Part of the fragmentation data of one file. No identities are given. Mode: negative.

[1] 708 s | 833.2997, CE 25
strong (>30%): 397.1717
medium (5-30%): 339.1662

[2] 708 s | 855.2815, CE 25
strong (>30%): 419.1537

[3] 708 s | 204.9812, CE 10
strong (>30%): 204.9816
medium (5-30%): 125.0241 118.0295 164.9642
weak (<5%): 175.9649 148.9692 173.9646 177.9721 174.9726 202.9674

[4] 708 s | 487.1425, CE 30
strong (>30%): 419.1537
medium (5-30%): 487.1416 429.1359

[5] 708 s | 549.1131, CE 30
strong (>30%): 481.1241
medium (5-30%): 112.9855 113.0242

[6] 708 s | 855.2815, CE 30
strong (>30%): 419.1537

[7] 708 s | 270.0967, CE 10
strong (>30%): 202.1085 270.0961

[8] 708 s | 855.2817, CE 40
strong (>30%): 419.1537 141.0168
medium (5-30%): 185.0431 229.0695 321.1558
weak (<5%): 277.1296 233.1031

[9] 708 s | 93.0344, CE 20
strong (>30%): 93.0343
weak (<5%): 65.0395

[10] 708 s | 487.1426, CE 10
strong (>30%): 487.1413 419.1537
weak (<5%): 88.9879

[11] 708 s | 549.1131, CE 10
strong (>30%): 112.9855 549.1115 481.1244

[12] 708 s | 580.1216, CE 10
strong (>30%): 580.1212
medium (5-30%): 403.0777
weak (<5%): 385.0674 194.0449 341.0773 386.0748 479.1094 505.0882 404.1006 428.0826

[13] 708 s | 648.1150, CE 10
strong (>30%): 260.0226
medium (5-30%): 261.0260

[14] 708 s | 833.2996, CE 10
strong (>30%): 397.1716

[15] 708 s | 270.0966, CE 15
strong (>30%): 202.1085
medium (5-30%): 270.0965

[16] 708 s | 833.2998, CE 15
strong (>30%): 397.1717

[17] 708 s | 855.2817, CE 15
strong (>30%): 419.1537

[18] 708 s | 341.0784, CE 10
strong (>30%): 341.0776
medium (5-30%): 312.0512 298.0956
weak (<5%): 297.0878 297.0092 113.0238 313.0545 175.0242 323.9273 165.0552

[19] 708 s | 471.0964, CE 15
strong (>30%): 471.0954
weak (<5%): 403.1611 175.0247 113.0243 162.0227 413.1454 425.0181 232.9830 193.0504 202.1081

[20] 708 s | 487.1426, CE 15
strong (>30%): 419.1538 487.1416

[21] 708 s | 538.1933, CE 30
strong (>30%): 343.1390 194.0448
medium (5-30%): 344.1425 150.0548

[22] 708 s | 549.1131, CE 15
strong (>30%): 481.1243 112.9855
medium (5-30%): 549.1113
weak (<5%): 373.1137

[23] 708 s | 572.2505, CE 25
strong (>30%): 194.0447
medium (5-30%): 150.0548 195.0483

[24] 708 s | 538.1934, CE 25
strong (>30%): 343.1391 194.0448
medium (5-30%): 344.1426

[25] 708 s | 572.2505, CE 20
strong (>30%): 194.0447
medium (5-30%): 195.0482 150.0547

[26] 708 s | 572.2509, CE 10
strong (>30%): 194.0450
medium (5-30%): 195.0485

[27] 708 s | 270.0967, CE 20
strong (>30%): 202.1085

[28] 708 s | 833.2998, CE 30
strong (>30%): 397.1717 339.1662
medium (5-30%): 295.1401

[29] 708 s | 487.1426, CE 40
strong (>30%): 419.1537 141.0168
medium (5-30%): 429.1360 185.0431 371.1305 487.1416 229.0695 429.0633 385.1459
weak (<5%): 321.1558

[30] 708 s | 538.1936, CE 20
strong (>30%): 343.1391 194.0448
medium (5-30%): 344.1425

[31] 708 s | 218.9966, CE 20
strong (>30%): 218.9965 139.0395
medium (5-30%): 201.9597 124.0160 118.0293 79.9567 203.9730
weak (<5%): 140.0428 100.9329 200.0216

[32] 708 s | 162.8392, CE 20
strong (>30%): 162.8390
weak (<5%): 118.9926 84.0453 119.0502 82.0298 59.0137

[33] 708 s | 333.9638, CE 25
strong (>30%): 116.9277
medium (5-30%): 137.0236 117.9279 113.0236 194.0453

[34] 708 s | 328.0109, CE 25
strong (>30%): 260.0231 180.0660
medium (5-30%): 261.0263 263.9595 113.0237 282.0050
weak (<5%): 247.9647 238.0091 216.0274 264.0088

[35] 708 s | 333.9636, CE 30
strong (>30%): 116.9276
medium (5-30%): 137.0236 117.9278
weak (<5%): 194.0451 113.0236 150.0553

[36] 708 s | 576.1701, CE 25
strong (>30%): 194.0445 216.0265
medium (5-30%): 113.0229 392.0591 150.0546 195.0481 217.0301 183.1013 175.0234

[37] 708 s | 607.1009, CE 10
strong (>30%): 607.0992
medium (5-30%): 422.9890 411.0681 247.9646 431.0662 423.9957 413.0553 412.0710
weak (<5%): 432.0726 245.9459

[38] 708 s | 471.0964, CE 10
strong (>30%): 471.0952
weak (<5%): 175.0243 403.1604 162.0225 202.1082 113.0238

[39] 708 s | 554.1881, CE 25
strong (>30%): 194.0446
medium (5-30%): 113.0230 183.1013 150.0546 359.1339 175.0235 195.0480 193.0341

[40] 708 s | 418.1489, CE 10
strong (>30%): 418.1483 216.0273 194.0453
medium (5-30%): 217.0309 195.0489
weak (<5%): 175.0242

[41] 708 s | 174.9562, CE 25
strong (>30%): 146.9610 118.9661

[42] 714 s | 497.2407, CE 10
strong (>30%): 497.2395
weak (<5%): 175.0244

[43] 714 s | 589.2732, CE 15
strong (>30%): 589.2717
weak (<5%): 237.0744 238.0779 373.0734 351.0916 372.0699 113.0241 350.0884 175.0245

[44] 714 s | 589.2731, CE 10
strong (>30%): 589.2716
weak (<5%): 237.0745

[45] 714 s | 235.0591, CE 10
strong (>30%): 235.0592
medium (5-30%): 191.0694
weak (<5%): 173.0589 145.9306 166.9244 217.0507

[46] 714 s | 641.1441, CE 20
strong (>30%): 372.0703 350.0884
medium (5-30%): 113.0243 290.0471 175.0248 184.0050 162.0229 193.0354
weak (<5%): 466.0797

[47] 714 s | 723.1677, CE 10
strong (>30%): 723.1658 372.0704 350.0885
medium (5-30%): 548.1028 547.1338 175.0246

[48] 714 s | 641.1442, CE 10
strong (>30%): 641.1425 372.0703
medium (5-30%): 350.0885
weak (<5%): 466.0797 465.1101 290.0470

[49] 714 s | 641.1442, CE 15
strong (>30%): 372.0703 350.0884
medium (5-30%): 641.1425 290.0471 466.0792 175.0248
weak (<5%): 465.1101 113.0242

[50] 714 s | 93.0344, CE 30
strong (>30%): 93.0343
weak (<5%): 65.0394

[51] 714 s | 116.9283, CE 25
strong (>30%): 116.9282 99.9255
weak (<5%): 73.0291

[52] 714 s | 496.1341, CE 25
strong (>30%): 194.0449 279.0979 216.0269
medium (5-30%): 150.0550 195.0484 280.1013 261.0874 247.9644

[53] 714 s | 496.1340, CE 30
strong (>30%): 194.0449 279.0979 216.0269
medium (5-30%): 150.0550 261.0874 247.9643 195.0484 280.1014
weak (<5%): 250.0027 177.1023

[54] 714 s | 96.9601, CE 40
strong (>30%): 79.9572 96.9600 78.9589

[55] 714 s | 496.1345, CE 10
strong (>30%): 496.1356
medium (5-30%): 194.0454 279.0983
weak (<5%): 216.0272 450.0312 195.0485

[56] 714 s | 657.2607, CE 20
strong (>30%): 589.2716

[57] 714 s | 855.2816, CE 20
strong (>30%): 419.1537

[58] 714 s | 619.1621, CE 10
strong (>30%): 350.0884
weak (<5%): 193.0354

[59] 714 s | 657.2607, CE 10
strong (>30%): 657.2589 589.2716

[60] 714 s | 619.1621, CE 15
strong (>30%): 350.0885
medium (5-30%): 193.0354 113.0244 175.0247

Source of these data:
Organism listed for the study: Homo sapiens
Dataset: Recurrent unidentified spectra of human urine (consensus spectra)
